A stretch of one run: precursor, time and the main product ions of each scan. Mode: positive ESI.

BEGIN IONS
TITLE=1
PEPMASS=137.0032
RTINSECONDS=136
77.0007 6
77.9859 28
86.0052 13
86.9929 73
87.9257 4
87.9994 9
90.0040 6
91.0197 5
95.0100 100
95.9990 95
97.0047 8
99.0075 9
104.0149 45
105.0038 11
116.0052 21
118.9490 5
125.0114 26
END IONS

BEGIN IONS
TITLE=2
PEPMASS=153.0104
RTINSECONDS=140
74.9296 7
78.9953 26
79.0210 6
83.9940 5
92.9475 6
97.0082 100
100.9972 7
101.0159 17
102.9833 5
104.9804 4
104.9958 9
105.9184 4
106.9755 7
109.0104 16
110.0189 6
122.9712 6
123.0099 30
138.9531 6
140.9791 13
141.0193 20
END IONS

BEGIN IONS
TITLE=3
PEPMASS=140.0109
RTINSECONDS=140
78.9972 16
80.9908 7
88.9938 26
96.0033 16
96.9845 19
97.0081 77
98.0005 8
99.0044 100
103.1425 6
106.9509 8
106.9735 6
108.9903 9
110.0117 20
117.0062 18
118.9977 10
124.9636 16
125.9473 6
125.9723 7
127.9453 16
END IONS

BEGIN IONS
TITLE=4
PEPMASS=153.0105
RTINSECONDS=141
72.9351 4
74.9279 6
78.9946 26
79.0225 20
87.9562 5
88.9953 8
90.9779 8
97.0077 100
101.0149 21
104.9939 16
108.9949 17
110.0192 39
112.0228 5
114.0027 5
120.9911 5
122.9693 5
123.0079 22
123.9772 4
124.0086 7
125.9856 6
126.9818 4
127.0022 8
132.0130 6
139.0004 4
140.9822 22
141.0176 21
141.9869 16
149.9418 6
150.9683 10
END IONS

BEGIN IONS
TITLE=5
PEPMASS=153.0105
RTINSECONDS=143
78.9986 38
79.0226 10
90.9788 9
97.0080 100
101.0142 7
104.9579 5
104.9951 21
108.9856 9
110.0192 28
118.0166 13
119.0141 5
120.0256 9
122.9706 7
123.0092 8
126.9974 6
140.9795 23
141.0152 13
141.9899 15
142.9968 6
150.9686 5
END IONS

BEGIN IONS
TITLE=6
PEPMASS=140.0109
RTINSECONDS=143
76.9642 13
78.9574 10
78.9942 29
80.9878 29
90.9667 16
90.9885 23
92.9844 18
94.9738 28
97.0075 98
99.0051 100
106.0104 18
106.9656 16
107.9612 20
110.0073 42
117.0136 14
119.0148 24
122.9763 45
123.9827 17
124.9657 55
125.9528 23
125.9743 45
127.9704 18
134.9429 25
END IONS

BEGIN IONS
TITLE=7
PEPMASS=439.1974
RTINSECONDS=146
81.0693 24
93.0688 9
95.0495 6
95.0859 13
97.0287 5
105.0704 4
107.0889 11
109.1021 4
111.0466 5
121.0654 4
123.1182 11
127.0398 100
128.0457 7
135.1172 5
139.0401 39
151.1134 16
161.0958 8
163.0381 5
163.1131 6
169.0525 4
173.0974 4
193.0519 4
201.0605 5
217.0497 7
229.0505 4
229.1252 8
231.1382 4
259.1367 5
277.1512 4
295.1549 5
END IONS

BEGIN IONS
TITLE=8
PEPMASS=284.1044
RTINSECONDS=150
79.0212 12
98.9748 79
105.0349 16
105.0715 8
106.0500 7
111.0815 22
114.0144 8
116.9678 8
116.9858 11
123.0826 36
123.1176 7
128.9886 10
134.1237 7
134.9722 10
134.9966 8
135.1157 9
137.0969 16
138.1025 21
140.0313 16
143.0060 11
145.1037 7
146.9984 15
147.0283 11
153.0076 26
158.9962 19
170.9907 7
175.1510 18
176.9875 15
177.0084 37
182.0783 10
189.0151 10
193.1584 35
194.9995 18
206.9978 8
211.1580 9
215.0963 100
END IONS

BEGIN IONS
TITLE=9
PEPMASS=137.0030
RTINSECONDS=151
76.9957 6
77.9870 7
86.0022 24
86.9931 70
87.9988 6
89.9981 4
94.0428 5
95.0103 100
95.0477 4
95.9996 56
96.9995 9
102.9523 8
104.0153 44
116.0067 12
125.0134 5
END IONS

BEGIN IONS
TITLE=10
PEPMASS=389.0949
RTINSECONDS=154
79.0193 29
91.0557 46
171.0397 18
172.9526 31
179.0374 23
190.9600 27
192.0439 21
194.0541 27
204.0492 18
206.0417 24
207.0440 22
212.0395 25
218.0433 43
225.0474 23
232.9552 24
233.0477 45
242.0553 27
250.0118 18
251.0582 40
255.0192 18
260.0618 66
269.0646 100
278.0731 22
284.0553 20
302.0721 23
311.0872 47
335.0595 25
339.0474 18
352.0598 25
353.0687 22
357.0664 21
363.0577 82
369.0638 50
375.0775 33
381.0678 79
387.0673 30
END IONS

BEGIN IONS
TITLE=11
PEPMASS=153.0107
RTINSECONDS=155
72.9375 37
74.9407 10
78.9992 29
88.9914 19
90.9516 5
90.9808 18
96.9615 5
97.0082 100
101.0135 28
102.9154 9
105.0029 18
106.9733 7
108.9811 10
109.0122 29
110.0201 35
114.9977 23
118.0158 8
122.9760 14
123.0086 8
125.9241 12
126.9335 14
140.9780 29
141.0204 36
END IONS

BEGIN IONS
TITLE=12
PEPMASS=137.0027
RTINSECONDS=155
77.0000 14
77.9816 13
79.0046 6
86.0061 48
86.9929 100
87.9961 12
88.9942 7
95.0084 93
95.9991 94
96.9930 6
102.9541 5
104.0145 54
108.0185 5
108.9971 4
109.9892 12
116.0053 20
118.9286 4
125.0122 9
END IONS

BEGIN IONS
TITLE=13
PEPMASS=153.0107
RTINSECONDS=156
71.9579 7
73.9752 10
78.9957 41
79.0219 14
90.9066 14
90.9474 10
90.9797 31
92.9576 5
97.0071 100
101.0151 29
104.9970 47
106.9929 9
108.9602 7
108.9873 9
109.0112 16
110.0192 31
111.0246 8
115.0156 10
118.0122 10
118.9842 12
122.9697 8
123.0099 13
125.9530 11
127.0000 11
132.0176 13
140.9840 49
141.0205 29
141.9884 43
142.9971 4
150.9643 8
END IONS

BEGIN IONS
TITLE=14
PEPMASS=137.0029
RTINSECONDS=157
71.0035 11
75.1099 6
77.9875 25
86.0033 20
86.9929 83
87.9264 4
87.9953 8
95.0097 78
95.9992 100
96.9992 13
98.9791 4
102.9548 6
104.0134 66
105.0094 6
106.9981 4
116.0079 26
125.0109 9
END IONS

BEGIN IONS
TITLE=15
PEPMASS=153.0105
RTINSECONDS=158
74.9300 22
78.9968 50
79.0202 11
89.9930 8
97.0080 100
100.9998 6
101.0176 16
104.9946 20
105.0723 5
106.9777 6
108.9895 18
109.0134 5
110.0198 16
119.0407 7
120.0213 7
120.9880 5
122.9385 7
122.9627 5
123.0092 4
124.9859 5
125.0031 8
130.9356 7
132.0126 7
137.0230 4
138.9869 9
139.0090 11
140.9128 11
140.9475 6
140.9811 23
141.0164 33
141.9858 24
142.9975 10
143.0237 7
148.9770 5
END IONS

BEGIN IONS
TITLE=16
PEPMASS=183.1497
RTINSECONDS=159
70.9568 34
71.9280 11
72.0808 100
72.9371 16
90.9479 16
104.0158 5
105.9732 4
108.9572 15
114.9167 8
115.9783 13
116.8853 6
116.9084 16
117.9759 10
120.9414 4
122.9984 5
123.9895 14
124.9865 4
132.9276 12
133.9191 10
133.9413 4
134.9224 73
136.9358 7
137.9782 5
144.9144 5
149.9473 5
151.9349 6
152.9276 18
167.9535 14
170.9941 6
END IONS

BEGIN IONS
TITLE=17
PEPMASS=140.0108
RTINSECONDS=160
78.9855 17
78.9977 37
84.0170 9
88.9887 11
97.0075 100
99.0049 46
101.0094 9
104.9723 11
106.9645 12
110.0113 31
111.0500 15
124.9643 13
125.9740 12
END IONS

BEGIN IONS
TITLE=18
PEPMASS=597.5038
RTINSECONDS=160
136.9750 12
152.9489 5
154.9854 15
172.9976 18
236.9592 5
321.9319 6
342.9265 6
360.9434 5
442.0544 4
451.4877 6
498.4932 8
507.4945 7
519.4937 33
519.9990 8
528.4987 100
529.0048 18
529.4953 16
537.5008 10
538.0052 5
545.4854 5
545.9565 9
565.9661 10
END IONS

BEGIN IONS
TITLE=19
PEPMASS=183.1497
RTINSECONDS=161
70.9541 16
71.9292 5
72.0825 31
72.9315 10
86.9205 9
88.9164 11
88.9507 8
88.9664 9
90.9472 18
93.9562 9
100.9426 16
105.9136 5
108.9547 9
114.9905 15
116.9072 31
117.9740 17
120.9437 7
122.9933 18
123.9893 35
124.9925 8
125.9723 9
131.9752 9
132.9255 11
132.9929 8
134.9213 100
141.0260 5
144.9881 13
149.9482 9
150.9501 7
151.9246 16
152.9070 5
152.9336 34
152.9795 10
154.9499 5
167.9496 10
170.9429 10
END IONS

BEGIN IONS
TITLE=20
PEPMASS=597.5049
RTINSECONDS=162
135.0402 5
136.9757 5
154.9855 21
172.9977 11
199.0839 4
298.0927 4
327.9589 4
395.4829 6
411.9644 5
422.1011 4
442.4854 10
451.4963 10
451.9613 4
498.4993 8
507.5016 10
519.4971 33
519.9908 8
525.7021 5
528.5015 100
528.9581 6
529.0032 23
529.5023 11
534.1051 4
537.5060 17
545.4819 5
545.9575 9
565.9658 9
END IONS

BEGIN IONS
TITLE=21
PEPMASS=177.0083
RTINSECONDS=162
76.9980 5
86.0034 37
86.9947 6
87.9968 5
91.0558 7
95.0094 100
96.0072 22
104.0148 50
105.0124 6
108.9959 6
116.0063 16
117.0048 16
118.0019 6
125.0106 12
126.0095 5
END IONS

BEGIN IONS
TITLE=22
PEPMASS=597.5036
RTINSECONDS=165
95.0098 6
136.9751 16
154.9834 24
170.9769 5
172.9966 16
246.9293 4
247.9283 5
250.9162 8
321.9377 7
442.4921 9
453.4842 5
498.4930 8
507.5055 12
508.4927 5
519.4885 15
527.9317 4
528.4997 100
528.9931 24
529.5029 14
537.5011 21
538.0056 14
545.9578 4
565.9592 16
END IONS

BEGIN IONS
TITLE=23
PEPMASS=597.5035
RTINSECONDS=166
121.9502 5
136.9749 6
149.9539 4
154.9856 18
155.9844 5
172.9956 5
221.0188 5
247.9317 8
299.9363 6
321.9282 6
404.4916 8
451.4947 4
454.9349 8
498.4950 12
507.4975 8
519.4965 30
519.9980 8
523.1147 4
528.4976 100
528.9979 21
529.4982 5
537.5001 14
540.0293 5
543.9677 7
545.4873 7
545.9647 7
565.9782 8
566.9469 6
END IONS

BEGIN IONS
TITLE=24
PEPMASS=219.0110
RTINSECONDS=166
97.0054 6
125.9738 8
134.9599 7
140.9962 19
143.0936 4
143.9850 50
159.0071 100
161.0059 8
175.0159 5
197.1747 4
219.0116 15
END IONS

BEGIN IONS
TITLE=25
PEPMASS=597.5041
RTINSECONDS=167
95.0105 4
136.9752 13
149.0444 6
152.9495 6
154.9878 24
161.0005 6
172.9941 7
181.0511 4
247.9342 7
265.1455 4
321.9323 4
327.1258 4
395.4836 8
435.9478 5
442.4879 6
451.4977 9
451.9823 5
472.4758 4
498.4997 16
503.0684 5
507.4888 6
519.5056 20
519.6974 4
519.9948 9
528.4981 100
528.5829 5
528.9983 12
529.4998 4
537.4984 23
545.9526 9
565.9686 11
566.9494 5
END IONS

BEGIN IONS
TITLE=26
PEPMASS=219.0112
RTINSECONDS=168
97.0060 6
99.0033 6
101.0051 5
108.9869 4
117.0158 5
134.9559 6
140.9964 19
143.9828 34
144.9879 8
145.9756 6
158.9544 6
159.0079 100
161.0017 4
161.0721 4
END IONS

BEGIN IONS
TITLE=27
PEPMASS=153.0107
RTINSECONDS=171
72.9389 7
74.9289 14
78.9989 23
79.0214 8
87.9065 7
90.9482 8
92.9497 13
97.0092 100
101.0147 20
104.9963 7
105.9874 9
106.9874 5
107.9130 8
108.9582 8
109.0134 24
114.0006 9
118.0155 12
118.9887 11
121.9974 7
122.9693 16
123.0105 13
123.9759 5
127.0061 15
138.9980 5
140.9790 17
141.9875 24
143.9756 15
147.9156 5
END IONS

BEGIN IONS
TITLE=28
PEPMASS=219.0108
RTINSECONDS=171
80.9945 4
125.9757 7
134.9556 8
140.9970 8
143.9323 5
143.9858 55
158.9567 12
159.0079 100
160.0055 5
161.0158 4
177.0471 6
201.0014 8
219.0097 15
END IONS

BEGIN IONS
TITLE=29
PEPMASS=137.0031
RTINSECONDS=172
77.0021 6
77.9868 34
86.0039 21
86.9932 44
87.9287 4
87.9981 7
95.0090 100
95.9979 46
97.0052 6
104.0154 17
116.0065 17
120.9649 5
END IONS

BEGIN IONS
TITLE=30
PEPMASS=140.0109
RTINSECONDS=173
78.9964 52
79.0197 9
80.9908 13
88.9875 25
91.9182 12
96.9829 16
97.0081 100
99.0020 89
101.0051 41
108.9687 18
109.9766 12
110.0083 15
111.0154 15
117.0149 41
122.9704 13
124.9669 42
124.9986 9
125.9551 13
125.9748 42
129.9711 9
END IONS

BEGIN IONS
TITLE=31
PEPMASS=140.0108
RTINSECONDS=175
78.9929 60
79.0204 12
80.9893 21
90.9872 27
96.9712 11
97.0087 92
99.0034 100
105.9898 16
110.0072 14
110.9547 23
119.0138 17
119.9780 13
124.9653 59
128.9991 10
END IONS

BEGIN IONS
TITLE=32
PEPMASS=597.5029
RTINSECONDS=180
95.0089 9
136.9720 19
147.1185 9
150.9506 10
154.9861 54
166.0243 9
170.9616 18
172.9970 24
201.1239 8
257.0918 9
269.0131 8
311.1585 10
312.0489 8
315.1439 9
317.0160 8
319.9359 9
363.9257 8
372.2213 8
378.7601 10
401.0335 10
427.1947 12
443.4981 11
498.4838 15
507.4953 9
508.0182 8
519.4930 48
528.5004 100
529.0061 80
529.4993 9
537.0390 16
537.1052 13
537.4901 18
545.9398 11
565.9678 34
566.9565 20
581.1317 8
END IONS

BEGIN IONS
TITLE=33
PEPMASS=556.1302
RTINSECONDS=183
181.0352 31
267.0656 5
269.0815 7
283.0448 6
288.0565 100
289.0562 8
291.0639 4
297.0612 56
329.0352 5
422.0926 12
END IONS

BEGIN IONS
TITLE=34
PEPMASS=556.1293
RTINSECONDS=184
181.0327 25
239.0745 6
267.0646 5
269.0808 15
283.0452 5
288.0552 100
289.0549 9
297.0609 68
298.0688 4
422.0953 5
END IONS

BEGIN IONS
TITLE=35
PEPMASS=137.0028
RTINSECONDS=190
77.0008 4
77.9888 14
78.9933 13
80.0099 6
86.0033 32
86.0246 4
86.9932 90
92.9954 7
95.0094 96
95.9990 100
97.0015 13
99.0002 5
104.0152 57
105.0054 6
116.0073 39
116.9986 5
120.9618 4
125.0113 13
END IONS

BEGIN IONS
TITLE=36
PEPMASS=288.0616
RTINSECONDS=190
79.0203 59
86.0060 21
91.0517 31
95.0075 26
95.0497 33
105.0686 18
123.0434 65
131.0101 29
142.0462 17
144.0169 19
160.0293 17
160.9920 20
165.9959 21
166.0279 19
167.0265 19
181.0156 21
197.9856 18
202.0178 25
211.0278 22
213.0073 30
214.0122 35
215.0264 100
219.0531 55
222.0199 17
225.0033 26
227.0254 45
229.0426 37
230.0077 34
232.0267 29
233.0305 26
237.0193 18
240.0343 32
243.0210 73
245.0339 43
258.0443 72
258.1204 21
END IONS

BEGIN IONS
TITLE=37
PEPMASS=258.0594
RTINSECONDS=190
79.0202 52
91.0647 10
101.9507 66
105.0712 8
109.0565 10
109.1031 8
119.9607 24
121.1022 15
123.0788 9
128.0607 8
129.0718 11
133.9918 9
137.0290 15
137.9727 65
138.9563 8
139.0770 7
145.9297 14
147.0448 15
147.1172 7
149.0172 11
153.9733 17
155.9659 9
155.9824 13
163.1144 27
168.9623 7
172.0452 11
173.9923 10
179.9660 34
180.9859 7
181.1240 100
182.1293 10
197.9751 25
200.9615 18
204.9434 9
215.9840 39
221.0693 8
END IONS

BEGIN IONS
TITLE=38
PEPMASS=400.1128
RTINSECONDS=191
79.0174 34
105.0648 45
106.0624 28
109.1019 47
123.0458 94
127.0358 29
142.0680 35
145.1032 38
148.0134 28
149.0526 38
158.0217 28
160.0253 31
161.0061 36
167.0702 100
191.1393 37
207.0915 76
210.0946 33
214.0128 56
219.0578 28
220.0710 36
228.0528 26
229.0901 28
240.0263 29
249.1320 32
258.0419 73
259.1382 28
268.1525 25
271.1292 29
304.1050 31
305.1627 46
322.1019 41
323.1289 54
341.0804 26
359.0884 51
377.0952 51
380.0712 48
END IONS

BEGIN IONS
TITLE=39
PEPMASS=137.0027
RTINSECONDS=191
76.9972 6
77.9880 22
86.0036 26
86.9931 60
87.9969 10
95.0093 100
95.9991 69
97.0029 5
99.0070 6
103.9922 7
104.0138 64
108.0104 5
116.0059 29
116.9930 6
119.9267 4
125.0123 9
END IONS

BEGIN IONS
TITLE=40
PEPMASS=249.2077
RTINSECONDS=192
77.0577 10
92.8997 30
106.0500 12
110.9117 12
117.0708 16
119.0859 14
128.9229 17
137.9288 13
139.0099 11
140.0130 15
143.0122 23
143.9898 12
147.0441 11
149.1260 11
155.8883 35
161.0033 36
170.9165 23
171.9126 14
173.9010 97
185.1029 12
186.9261 14
186.9861 11
188.9270 100
189.0458 23
190.9702 14
191.8828 12
191.9132 28
192.0067 17
197.0134 15
197.9763 12
198.0256 11
206.9363 26
207.9354 11
212.0286 13
227.0297 13
232.0222 19
END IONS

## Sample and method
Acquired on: Maxis II HD Bruker q-TOF
Sample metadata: run type: standard
Project: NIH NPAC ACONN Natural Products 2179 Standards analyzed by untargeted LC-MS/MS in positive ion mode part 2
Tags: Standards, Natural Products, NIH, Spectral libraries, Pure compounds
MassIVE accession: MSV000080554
